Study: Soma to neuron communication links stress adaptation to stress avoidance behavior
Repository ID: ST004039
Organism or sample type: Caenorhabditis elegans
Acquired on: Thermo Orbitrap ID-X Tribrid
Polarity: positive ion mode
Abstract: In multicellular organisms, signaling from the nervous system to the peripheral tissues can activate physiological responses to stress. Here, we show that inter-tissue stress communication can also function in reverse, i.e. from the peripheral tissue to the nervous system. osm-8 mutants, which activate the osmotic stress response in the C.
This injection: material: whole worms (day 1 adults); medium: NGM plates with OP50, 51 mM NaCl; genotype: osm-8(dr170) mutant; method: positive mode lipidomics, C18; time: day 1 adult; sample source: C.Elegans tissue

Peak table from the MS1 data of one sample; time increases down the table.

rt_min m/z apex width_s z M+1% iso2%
18.18 798.718 9.7e5 6 - - -
18.18 802.632 9.6e5 8 1 54 16
18.25 647.459 1.4e8 6 1 46 10
18.28 652.624 1.4e7 8 1 45 10
18.28 634.613 4.2e6 8 1 46 13
18.28 674.605 2.5e6 8 1 41 10
18.28 622.613 1.4e6 6 1 41 -
18.28 739.729 1.0e6 6 1 55 -
18.33 809.484 3.2e6 6 1 54 14
18.35 684.650 1.4e6 6 1 44 -
18.35 842.708 9.6e5 6 1 51 -
18.56 814.671 3.2e6 6 1 59 18
18.56 666.639 2.2e6 8 1 47 -
18.58 694.598 1.7e6 6 1 46 11
18.73 666.639 3.6e6 6 1 48 11
18.73 636.629 1.4e6 8 1 44 -
18.73 648.629 1.1e6 6 1 48 -
18.78 698.666 1.3e6 6 1 46 -
18.99 680.655 1.2e6 6 1 46 -
19.09 734.629 2.0e6 6 1 49 12
19.14 680.655 2.1e6 6 1 46 -
19.32 748.645 3.1e6 6 1 50 -
19.32 776.676 1.5e6 6 1 56 18
19.34 714.640 9.7e5 6 1 52 -
19.44 812.655 1.7e7 6 1 57 19
19.44 840.686 7.5e6 6 1 62 19
19.44 853.681 2.1e6 6 1 56 18
19.44 817.610 2.0e6 6 1 63 -
19.44 882.733 1.1e6 6 1 70 -
19.57 748.645 3.7e6 6 1 53 15
19.57 776.676 1.5e6 6 1 53 15
19.75 762.660 1.4e7 6 1 53 -
19.75 790.692 5.4e6 6 1 52 17
19.75 767.616 1.5e6 6 1 54 13
19.75 788.676 1.2e6 12 1 53 -
19.75 832.739 1.2e6 6 1 51 -
19.75 803.687 1.1e6 8 1 48 -
19.77 902.723 9.2e5 8 1 70 24
19.88 750.660 2.9e6 8 1 50 14
19.95 956.771 1.1e6 6 1 65 23
19.98 928.739 3.3e6 6 1 72 26
19.98 814.692 1.0e6 9 1 62 -
20.03 692.655 1.5e6 6 1 48 -
20.03 792.708 9.6e5 11 - - -
20.08 776.676 2.4e7 6 1 56 15
20.08 804.708 7.0e6 6 1 54 16
20.08 942.755 2.5e6 6 1 78 26
20.08 802.692 2.0e6 8 1 56 -
20.08 846.754 2.0e6 6 1 58 -
20.08 781.632 1.9e6 6 1 52 18
20.08 840.707 1.0e6 9 1 55 -
20.10 916.739 1.5e6 6 1 79 -
20.10 828.708 9.0e5 14 - - -
20.13 904.739 1.8e6 8 1 60 -
20.13 678.676 1.6e6 5 1 51 -
20.13 748.754 1.0e6 6 1 53 -
20.13 706.707 9.8e5 5 - - -
20.18 764.676 3.6e6 8 1 54 -
20.21 790.691 2.7e7 6 1 54 15
20.21 818.723 7.3e6 6 1 57 17
20.21 860.770 2.0e6 6 1 61 20
20.21 795.647 1.9e6 6 1 48 17
20.21 892.739 1.0e6 14 1 53 -
20.23 816.707 3.0e6 9 1 59 -
20.23 866.723 1.3e6 6 1 57 -
20.26 930.754 2.4e6 11 1 63 -
20.26 944.770 1.4e6 11 1 67 -
20.26 918.754 1.0e6 17 1 71 -
20.26 996.835 8.9e5 6 1 74 -
20.31 778.692 7.4e6 8 1 57 17
20.31 880.739 3.2e6 11 1 66 -
20.31 680.655 2.2e6 8 1 49 12
20.31 708.687 1.7e6 6 1 54 -
20.31 807.727 1.6e6 8 1 29 -
20.31 750.733 1.3e6 6 1 49 14
20.31 663.629 9.8e5 6 1 52 -
20.33 854.723 1.7e6 8 1 57 -
20.36 906.754 5.7e6 8 1 63 -
20.36 956.770 3.5e6 6 1 69 23
20.38 694.671 5.7e6 5 1 52 -
20.38 722.702 2.7e6 8 1 53 16
20.38 764.749 2.6e6 6 1 48 15
20.38 842.723 2.4e6 11 1 61 -
20.38 677.644 1.6e6 5 1 49 -
20.38 735.697 1.2e6 8 1 47 -
20.38 1010.851 1.0e6 6 1 73 27
20.38 778.765 1.0e6 5 1 58 19
20.41 766.692 1.3e6 8 1 46 -
20.43 868.738 6.7e6 8 1 66 -
20.43 996.835 2.2e6 8 1 63 -
20.43 692.691 1.7e6 6 1 50 -
20.43 762.770 1.4e6 6 1 53 -
20.43 720.686 1.1e6 8 1 58 -
20.43 720.723 9.0e5 6 1 58 -
20.46 804.707 4.3e7 6 1 55 -
20.46 832.739 1.1e7 6 1 57 -
20.46 830.723 4.5e6 12 1 57 -
20.46 874.786 4.3e6 6 1 56 -
20.46 920.770 4.1e6 9 1 63 -
20.46 932.770 2.6e6 9 1 67 -
20.46 809.663 1.7e6 6 1 61 -
20.46 944.770 1.2e6 6 1 72 -
20.48 998.850 2.2e6 8 1 71 26
20.51 882.754 7.5e6 8 1 64 -
20.51 780.707 2.1e6 12 1 59 16
20.51 706.707 2.0e6 5 1 51 -
20.51 958.786 1.6e6 11 1 71 -
20.51 946.785 1.6e6 6 1 70 -
20.51 776.785 1.4e6 9 1 64 15
20.51 734.738 1.0e6 8 1 40 -
20.54 792.707 7.1e6 12 1 55 -
20.54 856.738 3.4e6 12 1 54 -
20.54 888.801 2.6e6 12 1 65 -
20.54 823.678 1.3e6 8 1 59 -
20.56 818.723 3.1e7 8 1 58 -
20.56 844.738 8.4e6 9 1 59 -
20.56 894.754 8.2e6 8 1 70 -
20.56 846.754 7.3e6 8 1 59 -
20.61 908.769 1.5e7 8 1 69 -
20.64 806.723 1.8e7 6 1 54 17
20.64 877.804 1.1e6 8 - - -
20.66 858.754 9.6e6 12 1 63 -
20.66 870.754 9.4e6 9 1 63 -
20.66 934.785 6.0e6 6 1 71 -
20.66 708.686 5.4e6 6 1 54 12
20.66 778.765 3.2e6 6 1 55 19
20.66 736.718 2.3e6 6 1 54 -
20.66 792.780 1.9e6 9 1 52 16
20.66 691.660 1.7e6 6 1 51 -
20.66 962.815 1.0e6 8 1 82 -
20.71 896.769 1.5e7 8 1 63 -
20.71 884.770 8.4e6 12 1 63 -
20.71 794.723 7.5e6 6 1 51 15
20.71 722.702 2.8e6 6 1 47 13
20.71 960.801 1.7e6 6 1 59 -
20.71 750.733 1.1e6 6 1 59 -
20.71 806.796 9.6e5 5 1 51 -
20.71 966.848 8.9e5 8 1 68 -
20.74 832.738 5.0e7 6 1 58 -
20.74 902.817 4.9e6 8 1 58 -
20.74 720.723 1.4e6 5 1 45 -
20.74 837.694 1.2e6 6 1 53 -
20.74 790.801 1.1e6 5 1 49 -
20.76 910.785 7.8e6 14 1 69 -
20.79 808.739 1.2e7 8 1 56 17
20.79 916.832 4.8e6 9 1 68 -
20.79 879.820 1.3e6 6 - - -
20.79 782.723 1.0e6 8 1 53 -
20.81 846.754 4.9e7 6 1 56 -
20.81 820.739 2.2e7 12 1 59 -
20.81 922.785 1.1e7 6 1 69 -
20.81 891.820 1.8e6 15 - - -
20.81 948.801 1.1e6 14 1 66 -
20.84 872.770 2.9e7 8 1 60 -
20.84 942.848 2.1e6 8 1 67 -
20.87 936.801 1.0e7 6 1 70 -
20.87 964.833 1.5e6 6 1 66 -
20.87 962.817 1.1e6 8 1 56 -
20.89 834.754 7.5e7 6 1 56 18
20.89 886.785 3.0e7 9 1 68 -
20.89 898.785 9.8e6 11 1 64 -
20.89 904.832 9.1e6 6 1 65 -
20.89 918.848 7.5e6 9 1 64 -
20.89 956.864 2.4e6 11 1 76 -
20.89 796.739 1.9e6 8 1 52 12
20.89 839.710 1.1e6 6 1 49 -
20.92 912.801 9.3e6 8 1 69 -
20.92 736.718 1.8e6 6 1 45 -
20.92 806.796 1.4e6 6 1 57 -
20.92 982.879 9.9e5 9 1 77 -
20.94 829.798 1.2e8 6 1 53 15
20.94 857.829 2.0e7 5 1 58 17
20.94 855.814 9.7e6 6 1 61 -
20.94 924.800 7.1e6 9 1 58 -
20.94 870.824 2.6e6 5 - - -
20.97 899.876 1.8e7 6 1 60 22
20.97 913.891 1.4e7 6 1 64 22
20.97 822.754 1.3e7 8 1 61 15
20.97 828.792 6.5e6 6 - - -
20.97 938.815 2.5e6 26 - - -
20.97 893.836 1.4e6 9 - - -
20.99 860.769 1.3e8 8 1 59 -
20.99 944.864 1.6e7 8 1 69 -
20.99 930.848 1.6e7 6 1 66 -
20.99 865.725 1.0e6 6 1 80 -
21.02 874.785 9.8e7 8 1 60 -
21.02 836.770 2.2e7 11 1 55 18
21.02 907.851 2.7e6 9 - - -
21.02 924.824 1.3e6 8 1 61 -
21.04 848.770 4.1e7 12 1 59 -
21.04 900.801 3.0e7 6 1 64 -
21.04 950.816 3.0e6 6 1 65 -
21.04 970.879 2.1e6 17 1 74 -
21.04 811.757 1.0e6 12 1 22 -
21.07 926.816 6.0e6 8 1 69 -
21.07 984.895 2.1e6 9 1 78 -
21.10 862.785 1.0e8 8 1 60 19
21.10 914.817 2.0e7 11 1 69 -
21.10 932.863 1.5e7 9 1 62 -
21.10 824.770 2.2e6 11 1 51 16
